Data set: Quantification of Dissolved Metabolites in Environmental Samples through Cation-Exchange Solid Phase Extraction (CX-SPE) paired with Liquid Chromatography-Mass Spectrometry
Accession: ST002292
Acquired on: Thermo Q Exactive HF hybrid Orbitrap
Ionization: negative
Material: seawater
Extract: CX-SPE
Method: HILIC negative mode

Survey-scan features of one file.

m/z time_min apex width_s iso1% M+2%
158.046 9.38 1.0e5 7 - -
164.046 9.38 1.0e5 5 - -
191.057 9.38 1.0e5 6 - -
201.089 9.38 9.5e4 4 - -
188.057 9.38 9.2e4 4 - -
223.074 9.38 9.1e4 7 - -
112.998 9.38 9.1e4 17 - -
78.918 9.38 8.2e4 7 - -
80.916 9.38 8.1e4 5 - -
200.057 9.38 8.0e4 7 - -
207.088 9.38 7.6e4 6 - -
110.071 9.38 7.5e4 6 - -
199.062 9.38 7.2e4 7 - -
251.105 9.38 7.1e4 7 - -
104.024 9.38 6.9e4 7 - -
151.051 9.38 6.8e4 6 - -
119.946 9.38 6.8e4 29 - -
123.019 9.38 5.7e4 7 - -
162.030 9.38 5.7e4 9 - -
69.008 9.38 5.6e4 10 - -
146.046 9.38 5.4e4 7 - -
217.073 9.38 5.4e4 7 - -
88.987 9.38 5.3e4 8 - -
100.960 9.38 4.8e4 41 - -
240.089 9.38 4.6e4 11 - -
231.088 9.38 4.4e4 7 - -
177.041 9.38 4.3e4 5 - -
112.014 9.38 4.3e4 16 - -
101.035 9.38 4.2e4 7 - -
127.075 9.38 4.1e4 7 - -
153.030 9.38 3.8e4 10 - -
198.078 9.40 2.6e5 5 - -
224.013 9.40 2.4e5 22 - -
177.078 9.40 2.2e5 5 - -
149.046 9.40 1.9e5 4 - -
161.046 9.40 1.5e5 5 - -
133.040 9.40 1.4e5 5 - -
119.024 9.40 1.4e5 5 - -
190.073 9.40 1.2e5 5 - -
161.083 9.40 1.1e5 4 - -
174.078 9.40 1.0e5 6 - -
165.077 9.40 9.7e4 5 - -
184.007 9.40 8.9e4 23 - -
156.056 9.40 8.8e4 5 - -
228.089 9.40 8.5e4 13 - -
242.104 9.40 8.0e4 5 - -
230.105 9.40 7.8e4 7 - -
135.055 9.40 7.4e4 5 - -
188.093 9.40 6.0e4 13 - -
142.040 9.40 5.5e4 12 - -
89.013 9.41 9.9e4 10 - -
61.027 9.41 6.2e4 12 - -
123.901 9.43 2.1e5 329 - -
364.890 9.43 9.7e4 5 - -
270.899 9.43 5.2e4 23 - -
366.887 9.43 4.2e4 4 - -
125.899 9.44 8.8e4 47 - -
99.044 9.44 5.4e4 20 - -
264.006 9.44 4.3e4 11 - -
235.122 9.46 5.1e4 81 - -
348.870 9.47 8.4e4 8 - -
229.063 9.47 4.1e4 6 - -
143.034 9.49 1.6e5 23 - -
101.060 9.52 1.7e5 432 - -
141.000 9.54 1.1e5 20 - -
250.037 9.55 1.9e5 55 - -
212.132 9.55 7.2e4 54 - -
139.975 9.55 5.0e4 21 - -
121.029 9.57 2.8e5 73 - -
179.034 9.57 1.2e5 12 - -
212.019 9.57 7.6e4 34 - -
135.044 9.57 5.6e4 13 - -
215.010 9.57 5.2e4 32 - -
227.112 9.57 4.8e4 8 - -
94.963 9.57 4.8e4 20 - -
124.001 9.57 4.7e4 29 - -
103.039 9.57 3.7e4 7 - -
193.073 9.58 3.7e4 8 - -
94.996 9.60 5.0e4 73 - -
78.966 9.62 1.8e5 7 - -
168.058 9.62 1.1e5 55 - -
102.055 9.62 1.1e5 30 - -
212.878 9.62 5.8e4 26 - -
537.213 9.62 5.1e4 66 - -
114.935 9.63 1.9e5 27 - -
61.116 9.63 1.7e5 16 - -
355.098 9.63 9.8e4 38 - -
61.027 9.65 7.7e4 13 - -
122.035 9.66 2.1e5 8 - -
61.998 9.66 9.7e4 47 - -
65.997 9.68 1.9e5 5 - -
76.003 9.68 4.9e4 14 - -
92.032 9.68 4.6e4 36 - -
229.072 9.68 3.8e4 10 - -
166.022 9.69 6.6e4 36 - -
132.029 9.69 4.4e4 11 - -
118.014 9.71 7.0e4 12 - -
215.010 9.71 3.9e4 27 - -
145.983 9.72 3.9e4 7 - -
61.036 9.74 6.5e4 24 - -
212.016 9.76 6.2e4 17 - -
233.155 9.76 3.8e4 7 - -
61.017 9.79 9.0e4 17 - -
120.019 9.79 6.0e4 16 - -
115.029 9.79 4.0e4 25 - -
127.025 9.80 6.2e4 8 - -
156.066 9.80 3.6e4 31 - -
191.093 9.82 5.7e4 23 - -
243.100 9.82 4.5e4 19 - -
122.035 9.85 2.1e5 11 - -
114.935 9.85 1.9e5 8 - -
241.084 9.85 4.8e4 8 - -
146.054 9.85 4.7e4 13 - -
247.061 9.85 3.8e4 8 - -
135.067 9.87 1.5e5 6 - -
200.094 9.87 1.1e5 9 - -
199.007 9.87 8.5e4 6 - -
178.062 9.87 7.6e4 7 - -
230.105 9.87 5.4e4 11 - -
217.072 9.87 4.8e4 12 - -
337.907 9.88 1.8e5 155 - -
87.019 9.91 1.4e5 10 - -
102.055 9.91 1.1e5 83 - -
212.131 9.91 6.9e4 13 - -
166.022 9.91 5.2e4 8 - -
198.954 9.91 4.7e4 16 - -
61.027 9.93 7.4e4 20 - -
61.036 9.96 3.7e4 5 - -
114.935 9.98 1.7e5 43 - -
115.075 9.98 1.4e5 333 - -
100.960 9.98 3.8e4 8 - -
227.109 9.99 5.6e4 18 - -
297.153 9.99 3.9e4 17 - -
176.993 10.01 1.8e5 12 24 -
94.997 10.01 5.5e4 52 - -
118.050 10.07 8.3e4 19 - -
171.102 10.07 4.1e4 10 - -
94.963 10.12 4.9e4 15 - -
204.913 10.12 3.6e4 15 - -
166.014 10.13 4.9e4 13 - -
210.078 10.18 8.1e4 20 - -
237.090 10.18 6.7e4 43 - -
176.057 10.18 6.3e4 11 - -
142.040 10.18 4.8e4 17 - -
159.030 10.18 4.8e4 38 - -
229.084 10.18 4.7e4 5 - -
215.093 10.18 4.6e4 60 - -
219.088 10.18 4.0e4 7 - -
159.067 10.20 3.0e5 12 - -
122.035 10.20 2.9e5 8 - -
175.062 10.20 2.4e5 11 - -
186.078 10.20 2.4e5 13 - -
135.067 10.20 2.3e5 5 - -
90.009 10.20 1.9e5 11 - -
200.094 10.20 1.8e5 5 - -
202.073 10.20 1.5e5 7 - -
179.057 10.20 1.5e5 5 - -
177.078 10.20 1.5e5 10 - -
198.078 10.20 1.4e5 12 - -
160.062 10.20 1.3e5 6 - -
72.992 10.20 1.2e5 6 - -
172.062 10.20 1.2e5 12 - -
190.073 10.20 1.2e5 17 - -
137.035 10.20 1.2e5 19 - -
199.007 10.20 1.2e5 5 - -
133.040 10.20 1.1e5 10 - -
161.046 10.20 1.1e5 8 - -
225.089 10.20 1.1e5 10 - -
111.019 10.20 1.0e5 12 - -
119.024 10.20 9.6e4 15 - -
116.024 10.20 9.5e4 13 - -
178.062 10.20 8.0e4 5 - -
149.083 10.20 7.1e4 6 - -
151.062 10.20 7.0e4 10 - -
191.057 10.20 6.8e4 11 - -
104.024 10.20 6.7e4 14 - -
192.089 10.20 6.5e4 5 - -
158.072 10.20 6.4e4 13 - -
98.035 10.20 6.3e4 21 - -
188.094 10.20 6.2e4 11 - -
199.073 10.20 6.1e4 11 - -
127.025 10.20 6.1e4 17 - -
174.067 10.20 5.9e4 17 - -
88.987 10.20 5.6e4 4 - -
126.904 10.20 5.3e4 12 - -
255.100 10.20 5.3e4 16 - -
126.030 10.20 5.2e4 9 - -
178.073 10.20 5.1e4 5 - -
180.077 10.20 5.0e4 8 - -
151.051 10.20 5.0e4 12 - -
241.084 10.20 5.0e4 8 - -
78.918 10.20 4.6e4 12 - -
201.089 10.20 4.4e4 8 - -
329.125 10.20 4.1e4 15 - -
220.084 10.20 4.1e4 5 - -
223.073 10.20 3.8e4 8 - -
147.067 10.21 3.0e5 11 - -
107.024 10.21 2.5e5 10 - -
108.019 10.21 2.0e5 7 - -
138.066 10.21 1.9e5 9 - -
144.056 10.21 1.6e5 13 - -
149.046 10.21 1.5e5 12 - -
146.071 10.21 1.5e5 13 - -
114.019 10.21 1.3e5 16 - -
216.089 10.21 1.3e5 11 - -
108.056 10.21 1.3e5 13 - -
160.051 10.21 1.2e5 15 - -
152.046 10.21 1.1e5 19 - -
134.071 10.21 1.1e5 10 - -
185.083 10.21 1.0e5 9 - -
127.050 10.21 1.0e5 14 - -
228.089 10.21 9.0e4 12 - -
191.094 10.21 8.9e4 9 - -
135.056 10.21 8.3e4 19 - -
140.046 10.21 7.8e4 7 - -
174.078 10.21 7.7e4 12 - -
138.030 10.21 7.7e4 12 - -
161.083 10.21 7.6e4 16 - -
84.019 10.21 7.4e4 14 - -
150.030 10.21 7.4e4 12 - -
164.046 10.21 7.3e4 24 - -
123.019 10.21 7.0e4 17 - -
94.004 10.21 6.8e4 10 - -
76.987 10.21 6.7e4 25 - -
139.050 10.21 6.7e4 14 - -
94.040 10.21 6.6e4 8 - -
204.089 10.21 6.5e4 19 - -
158.046 10.21 6.5e4 18 - -
141.066 10.21 6.4e4 11 - -
154.061 10.21 6.2e4 8 - -
193.073 10.21 6.2e4 5 - -
188.057 10.21 6.1e4 20 - -
61.027 10.21 6.0e4 16 - -
243.100 10.21 6.0e4 8 - -
230.105 10.21 5.7e4 9 - -
100.003 10.21 5.6e4 15 - -
217.072 10.21 5.3e4 8 - -
200.057 10.21 5.2e4 19 - -
112.014 10.21 4.5e4 4 - -
224.093 10.21 4.5e4 34 - -
79.029 10.21 4.4e4 34 - -
226.073 10.21 4.2e4 8 - -
122.071 10.21 4.1e4 14 - -
187.073 10.21 3.8e4 12 - -
112.051 10.21 3.7e4 6 - -
150.067 10.23 2.4e5 13 - -
95.024 10.23 2.1e5 13 - -
125.035 10.23 1.3e5 12 - -
146.035 10.23 1.1e5 15 - -
96.008 10.23 9.4e4 56 - -
227.105 10.23 8.0e4 19 - -
95.060 10.23 6.2e4 13 - -
176.082 10.23 6.1e4 10 - -
137.046 10.23 4.6e4 10 - -
95.984 10.23 4.5e4 12 - -
168.024 10.23 4.4e4 10 - -
171.102 10.23 4.3e4 25 - -
93.018 10.23 4.2e4 31 - -
110.035 10.24 2.6e5 19 - -
111.055 10.24 2.2e5 14 - -
141.000 10.24 1.4e5 51 - -
121.040 10.24 1.4e5 20 - -
120.019 10.24 6.6e4 9 - -
92.032 10.24 5.3e4 18 - -
94.962 10.24 4.8e4 11 - -
148.062 10.24 4.7e4 8 - -
176.046 10.24 4.4e4 8 - -
130.027 10.26 9.0e4 11 - -
119.060 10.27 7.3e4 20 - -
61.017 10.27 6.8e4 14 - -
156.056 10.27 6.6e4 16 - -
213.010 10.27 6.5e4 11 - -
339.121 10.27 5.0e4 13 - -
93.045 10.27 4.0e4 5 - -
138.019 10.29 1.3e5 75 - -
234.922 10.29 1.1e5 98 - -
76.003 10.29 6.8e4 7 - -
93.020 10.29 4.2e4 16 - -
116.034 10.29 4.1e4 16 - -
61.036 10.31 7.1e4 23 - -
117.045 10.31 4.3e4 42 - -
82.960 10.31 4.0e4 22 - -
177.981 10.32 1.2e5 11 - -
212.133 10.32 8.7e4 25 - -
108.044 10.32 3.9e4 16 - -
297.154 10.34 3.7e4 11 - -
61.027 10.35 6.7e4 40 - -
147.019 10.35 6.6e4 20 - -
207.050 10.35 4.1e4 8 - -
124.001 10.35 4.1e4 28 - -
97.971 10.37 4.1e4 8 - -
229.084 10.37 3.7e4 7 - -
212.019 10.39 6.9e4 28 - -
94.997 10.39 4.0e4 5 - -
221.023 10.40 1.1e5 8 - -
155.035 10.40 4.7e4 7 - -
69.008 10.42 8.0e4 34 - -
99.019 10.43 1.5e5 65 - -
156.951 10.43 3.9e4 12 - -
229.072 10.43 3.7e4 12 - -
160.062 10.45 5.2e4 9 - -
173.035 10.45 3.7e4 34 - -
141.000 10.46 1.3e5 16 - -
128.034 10.46 4.9e4 25 - -
141.066 10.46 3.7e4 11 - -
203.056 10.46 3.6e4 54 - -
85.028 10.48 2.8e5 19 - -
61.003 10.48 8.3e4 12 - -
127.896 10.48 3.8e4 46 - -
214.080 10.50 2.3e5 28 - -
165.040 10.50 8.3e4 106 - -
196.064 10.50 8.2e4 16 - -
297.153 10.50 4.5e4 35 - -
259.936 10.50 4.2e4 14 - -
136.936 10.51 7.0e4 27 - -
364.890 10.51 4.1e4 33 - -
108.995 10.51 3.8e4 84 - -
61.115 10.53 1.4e5 15 - -
78.973 10.53 5.2e4 83 - -
89.013 10.58 8.1e4 18 - -
115.029 10.58 4.6e4 28 - -
92.927 10.59 3.8e4 16 - -
381.204 10.61 5.0e4 93 - -
417.976 10.63 4.1e4 35 - -
76.003 10.64 6.5e4 8 - -
84.027 10.64 4.5e4 32 - -
148.062 10.64 4.0e4 23 - -
215.068 10.64 3.9e4 8 - -
239.113 10.64 3.7e4 115 - -
65.997 10.66 1.7e5 34 - -
155.058 10.67 1.3e5 25 - -
243.100 10.67 5.6e4 42 - -
139.975 10.67 4.7e4 12 - -
167.053 10.69 8.3e4 16 - -
122.071 10.69 5.6e4 28 - -
255.100 10.69 4.5e4 11 - -
242.105 10.69 3.7e4 13 - -
96.984 10.71 2.4e5 616 - -
114.935 10.71 1.5e5 15 - -
212.134 10.72 4.3e4 7 - -
180.926 10.72 4.0e4 52 - -
155.009 10.72 3.7e4 7 - -
312.012 10.77 1.4e5 78 - -
377.983 10.77 8.4e4 41 - -
329.125 10.77 4.5e4 12 - -
313.932 10.79 7.2e4 56 - -
193.073 10.79 5.3e4 16 - -
137.046 10.79 4.5e4 29 - -
211.074 10.79 4.1e4 19 - -
116.006 10.80 4.6e4 4 - -
74.961 10.80 4.4e4 28 - -
272.019 10.82 1.6e5 111 - -
177.041 10.82 4.2e4 57 - -
167.053 10.83 6.6e4 34 - -
88.039 10.83 4.4e4 11 - -
118.951 10.83 3.7e4 55 - -
94.029 10.85 1.2e5 126 - -
135.030 10.85 5.5e4 23 - -
94.004 10.85 5.2e4 20 - -
94.040 10.85 4.3e4 18 - -
143.071 10.87 5.2e4 11 - -
125.899 10.88 8.9e4 120 - -
217.072 10.88 4.6e4 25 - -
61.017 10.90 6.5e4 16 - -
94.962 10.90 5.4e4 44 - -
241.085 10.90 4.2e4 12 - -
226.109 10.90 4.2e4 45 - -
229.072 10.90 3.9e4 10 - -
255.100 10.90 3.8e4 5 - -
227.105 10.91 7.4e4 18 - -
156.951 10.91 4.1e4 23 - -
88.987 10.91 3.8e4 11 - -
116.928 10.93 2.1e5 36 - -
205.072 10.93 6.0e4 27 - -
112.039 10.93 4.4e4 23 - -
230.105 10.93 3.7e4 33 - -
114.935 10.95 1.4e5 5 - -
194.906 10.95 1.4e5 15 - -
199.007 10.95 8.4e4 11 - -
94.997 10.95 4.8e4 28 - -
212.134 10.96 5.5e4 13 - -
61.116 10.98 1.7e5 26 - -
111.055 10.98 1.7e5 15 - -
199.073 10.98 3.7e4 15 - -
92.927 11.00 3.8e4 33 - -
138.066 11.01 1.6e5 11 - -
114.935 11.01 1.4e5 12 - -
94.924 11.01 3.7e4 13 - -
114.004 11.03 9.9e4 8 - -
176.057 11.03 4.7e4 20 - -
158.072 11.03 4.3e4 32 - -
229.018 11.05 1.2e5 8 - -
203.489 11.06 3.7e4 10 - -
156.943 11.11 1.5e5 158 - -
200.986 11.11 9.1e4 18 - -
74.961 11.11 3.9e4 11 - -
227.101 11.13 5.0e4 7 - -
191.493 11.18 7.2e4 12 - -
560.877 11.18 4.2e4 42 - -
113.060 11.18 4.2e4 33 - -
